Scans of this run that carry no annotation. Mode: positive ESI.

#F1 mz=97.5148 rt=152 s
86.0071=100
90.9482=20
88.9529=6

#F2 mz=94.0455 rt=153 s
82.0143=100
80.0350=45
80.9456=7
94.0418=6
89.9745=4

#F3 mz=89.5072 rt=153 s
87.0045=100

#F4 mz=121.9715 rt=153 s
116.9663=100
80.9456=88
98.9559=21

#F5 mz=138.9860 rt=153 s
115.9702=100
138.9859=81
121.0286=24
116.9723=14
97.9598=13
113.9636=5
121.1012=5
93.0702=4
83.0495=4
84.9601=3
114.9711=3
97.0653=3
81.0704=3

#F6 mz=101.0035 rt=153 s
83.0497=100
89.0025=50
98.0076=17
90.0012=3

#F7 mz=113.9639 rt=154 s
90.9481=100
113.9639=62
91.0578=6
108.9585=5

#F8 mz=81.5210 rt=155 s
81.0175=100
81.0705=90
81.0534=12
81.0456=6

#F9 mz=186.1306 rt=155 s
163.1146=100
145.1040=40
93.0370=27
162.9068=25
95.0163=14
127.0939=11
130.1227=10
107.0527=6
123.1176=3

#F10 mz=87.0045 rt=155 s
87.0045=100
82.7093=4

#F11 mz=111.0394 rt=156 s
88.0047=100
97.0099=33
87.0045=12
93.0703=8
83.0496=3

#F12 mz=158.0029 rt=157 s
125.0026=100
106.9922=97
97.0080=24
102.0917=8
111.9687=5
158.0026=4

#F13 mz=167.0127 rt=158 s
84.9602=100
143.9751=12
149.0234=12
102.9704=10
125.9865=8
143.9971=5

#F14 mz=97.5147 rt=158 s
86.0070=100
90.9482=12
88.9527=6
95.0122=5

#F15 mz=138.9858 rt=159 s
115.9703=100
138.9858=73
121.0286=30
97.9597=13
116.9721=12
93.0703=5
113.9638=5
121.1015=4
83.0495=4
114.9711=4
97.0651=3

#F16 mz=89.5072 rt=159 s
87.0046=100

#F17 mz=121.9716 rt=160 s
116.9664=100
80.9456=90
98.9560=24

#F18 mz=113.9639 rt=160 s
90.9482=100
113.9639=66
91.0579=6
108.9586=6
96.0811=4

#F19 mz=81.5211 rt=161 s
80.0112=100

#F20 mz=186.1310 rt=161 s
163.1148=100
145.1042=33
93.0372=25
162.9074=16
127.0932=13
95.0162=8
107.0524=8
181.1262=4
130.1223=4

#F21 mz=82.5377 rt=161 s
80.0349=100

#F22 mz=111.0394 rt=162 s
88.0047=100
97.0099=38
87.0046=23
93.0705=12
91.0546=3

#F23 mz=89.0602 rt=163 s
87.0046=100

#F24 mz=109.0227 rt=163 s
86.0071=100
81.0705=56
81.0342=15

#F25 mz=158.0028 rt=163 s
125.0027=100
106.9922=89
97.0080=28
102.0917=13
158.0027=5
111.9685=4

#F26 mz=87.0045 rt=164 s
87.0046=100
84.5022=4

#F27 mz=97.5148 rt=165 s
86.0071=100
90.9483=17
88.9530=13
95.0118=3

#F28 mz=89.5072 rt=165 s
87.0045=100

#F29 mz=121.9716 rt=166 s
80.9456=100
116.9664=98
98.9560=23

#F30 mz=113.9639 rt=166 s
90.9482=100
113.9639=65
108.9585=6
96.0811=5

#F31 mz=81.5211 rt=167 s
81.0705=100
81.0175=91
81.0453=5

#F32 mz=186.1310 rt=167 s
163.1148=100
145.1042=33
93.0370=22
162.9075=16
95.0163=13
127.0937=13
107.0524=11
130.1231=4
84.9603=3

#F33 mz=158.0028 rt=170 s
125.0026=100
106.9922=85
97.0079=26
102.0917=10
88.1128=5
111.9687=3

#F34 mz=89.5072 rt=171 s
87.0046=100

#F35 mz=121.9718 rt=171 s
116.9664=100
80.9456=95
98.9560=24
105.0702=5
119.0016=4
88.0237=4

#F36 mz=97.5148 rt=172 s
86.0070=100
88.9528=15
90.9482=12

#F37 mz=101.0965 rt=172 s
83.0497=100
90.0014=17
89.0025=10
98.0078=4
84.0894=4
99.0064=3

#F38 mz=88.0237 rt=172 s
86.0072=100
88.0220=67

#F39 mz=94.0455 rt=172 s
82.0144=100
80.0350=33
80.9455=5
92.0001=4
91.0013=3
94.0416=3

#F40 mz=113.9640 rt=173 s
90.9482=100
113.9640=57
108.9586=8
91.0019=6
96.0813=4

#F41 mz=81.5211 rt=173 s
81.0704=100
81.0176=75
81.0452=6

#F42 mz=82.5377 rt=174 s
80.0349=100

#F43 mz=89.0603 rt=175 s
87.0046=100

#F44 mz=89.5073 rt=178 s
87.0045=100

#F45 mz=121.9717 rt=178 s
80.9456=100
116.9664=99
98.9560=25

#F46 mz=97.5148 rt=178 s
86.0070=100
90.9480=21
88.9529=6
88.0053=4

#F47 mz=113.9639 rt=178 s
90.9482=100
113.9639=64
96.0810=7
108.9586=5

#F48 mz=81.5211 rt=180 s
81.0176=100
81.0704=70
81.0456=6

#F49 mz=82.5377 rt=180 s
80.0349=100

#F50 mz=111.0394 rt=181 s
88.0047=100
97.0099=28
87.0045=15
93.0703=7

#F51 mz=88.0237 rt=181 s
86.0075=100
88.0221=80
85.0074=15
82.9096=8

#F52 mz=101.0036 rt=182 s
83.0497=100
89.0024=50
90.0012=10
98.0078=8
99.0066=4

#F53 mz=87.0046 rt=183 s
87.0046=100
85.0076=7

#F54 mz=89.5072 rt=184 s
87.0046=100

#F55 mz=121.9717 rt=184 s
116.9664=100
80.9456=89
98.9560=23

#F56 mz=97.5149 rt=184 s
86.0070=100
90.9483=14
88.9531=11

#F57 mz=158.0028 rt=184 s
125.0026=100
106.9923=86
97.0080=33
102.0917=14
111.9686=7
158.0029=5
88.1125=3

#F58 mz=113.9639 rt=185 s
90.9481=100
113.9639=77
108.9586=8
96.0811=5

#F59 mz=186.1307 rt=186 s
163.1148=100
145.1043=34
93.0371=24
127.0938=12
95.0162=11
107.0524=9
162.9067=6
121.0681=5
89.0422=5

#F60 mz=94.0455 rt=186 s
82.0143=100
80.0350=33
91.9999=4
91.0014=4
80.9459=4

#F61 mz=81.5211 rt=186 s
81.0176=100
81.0705=88

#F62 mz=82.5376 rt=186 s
80.0348=100
82.5378=17

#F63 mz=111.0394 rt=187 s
88.0047=100
97.0099=31
87.0046=12

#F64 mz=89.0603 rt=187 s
87.0045=100

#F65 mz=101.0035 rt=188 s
83.0497=100
89.0025=53
98.0078=20
90.0014=11
84.0894=5
99.0069=4

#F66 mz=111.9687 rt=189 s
89.0024=100
98.0077=36
88.9527=22
111.9685=12
88.0048=3

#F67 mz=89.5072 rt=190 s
87.0046=100

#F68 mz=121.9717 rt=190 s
80.9456=100
116.9664=100
98.9560=24

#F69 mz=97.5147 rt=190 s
86.0070=100
88.9531=7
90.9482=6
92.8833=3

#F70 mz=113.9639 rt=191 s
90.9482=100
113.9639=63
108.9586=6
96.0814=5
91.0015=4

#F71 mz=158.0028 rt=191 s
125.0026=100
106.9922=93
97.0080=27
102.0918=10
111.9686=6
84.9602=5

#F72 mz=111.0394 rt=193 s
88.0047=100
97.0099=33
87.0045=12
93.0703=6
91.0547=4

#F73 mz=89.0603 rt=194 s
87.0045=100

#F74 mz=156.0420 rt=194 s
156.0420=100
113.9639=14
130.0630=10
132.9785=7
114.9668=3
150.9698=2
112.0525=2
90.9483=2
112.0743=1
102.9638=1
109.0134=1

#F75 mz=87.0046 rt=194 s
87.0445=100
87.0045=81
87.0922=10

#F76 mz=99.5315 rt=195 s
88.0047=100
97.0099=32
81.0705=30
87.0046=10
80.9458=5
86.0040=5
83.0859=3

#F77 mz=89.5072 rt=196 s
87.0046=100

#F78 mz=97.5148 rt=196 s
86.0071=100
90.9482=14
88.9530=13

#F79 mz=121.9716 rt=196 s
116.9664=100
80.9456=87
98.9560=23
88.0235=3

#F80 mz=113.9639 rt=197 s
90.9482=100
113.9639=60
108.9587=6
96.0810=5

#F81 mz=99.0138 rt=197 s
87.0045=100
88.0047=26
81.0704=26
90.9481=15
80.9456=10
97.0100=7
96.0097=5

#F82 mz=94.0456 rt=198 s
82.0143=100
80.0349=27
80.9456=7
83.0148=5
94.0419=5
89.8936=3

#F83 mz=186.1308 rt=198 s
163.1147=100
145.1041=39
93.0371=24
127.0938=14
107.0525=10
95.0165=10
121.0682=6
181.1246=5
162.9070=4
83.0860=3

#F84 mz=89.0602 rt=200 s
87.0045=100

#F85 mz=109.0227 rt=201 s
86.0071=100
81.0705=46
81.0343=3

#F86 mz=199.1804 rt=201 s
199.1825=100
111.1171=91
100.0761=84
193.9473=23
83.0860=23
97.0652=11
95.0857=10
97.1019=8
121.1014=8
84.9600=8
81.0704=7
137.1324=5
109.1010=5

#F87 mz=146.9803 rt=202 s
123.9645=100
105.9541=13
124.0150=11
84.9603=9
119.0858=5
91.0545=3

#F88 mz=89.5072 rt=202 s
87.0045=100

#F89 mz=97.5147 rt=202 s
86.0070=100
88.9527=13
90.9481=7

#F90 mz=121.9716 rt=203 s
116.9663=100
80.9456=91
98.9559=24

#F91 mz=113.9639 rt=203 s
90.9481=100
113.9638=69
96.0813=6
108.9586=5
91.0014=4

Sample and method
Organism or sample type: Streptomyces albus
Mass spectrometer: Q Exactive
Preparation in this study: Grown on ISP2 agar for 6 days; extracted with butanol or methanol; analysed on a Q Exactive.
Time: 6 days
Medium: ISP2 agar
Strain: ATCC 21838
Title: Streptomyces albus ATCC 21838
Repository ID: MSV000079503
